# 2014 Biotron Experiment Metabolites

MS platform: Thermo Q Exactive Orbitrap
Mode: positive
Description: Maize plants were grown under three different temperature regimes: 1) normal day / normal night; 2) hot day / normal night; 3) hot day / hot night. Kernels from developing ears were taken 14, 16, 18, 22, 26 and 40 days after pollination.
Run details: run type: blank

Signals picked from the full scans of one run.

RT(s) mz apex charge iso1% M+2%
957 810.5254 3.7e4 - - -
957 83.0768 8.6e4 - - -
957 236.2091 3.9e4 - - -
958 864.5690 4.0e4 - - -
958 89.0716 5.4e4 - - -
958 357.3015 8.6e4 - - -
959 89.5071 2.5e5 - - -
959 126.0777 8.5e4 - - -
959 419.2823 5.0e4 - - -
959 112.0955 4.6e4 - - -
959 789.5483 7.0e4 - - -
959 496.4212 5.5e4 - - -
960 463.3174 4.7e4 - - -
960 123.0493 3.7e4 - - -
960 427.2461 1.4e5 1 24 -
960 420.7641 1.2e5 - - -
960 405.2637 7.9e4 - - -
961 355.3208 1.4e5 - - -
961 422.2907 1.4e5 1 38 -
961 127.1121 1.2e5 - - -
961 83.0814 2.2e5 - - -
962 89.5071 2.6e5 - - -
962 83.0527 2.1e5 - - -
962 270.2790 6.5e4 - - -
963 265.2164 4.1e4 - - -
964 448.3993 1.3e5 - - -
964 83.0692 1.8e5 - - -
964 83.0494 4.6e4 - - -
965 94.0457 3.8e4 - - -
965 372.3188 4.3e4 - - -
967 452.3953 4.3e4 - - -
967 435.2327 3.1e5 - - -
967 371.3155 1.7e5 - - -
968 83.0770 9.1e4 - - -
969 89.5071 3.1e5 - - -
969 338.3414 1.0e5 - - -
969 694.4655 3.6e4 - - -
970 185.0923 1.5e5 - - -
971 110.5222 3.5e5 - - -
971 732.6086 1.2e5 - - -
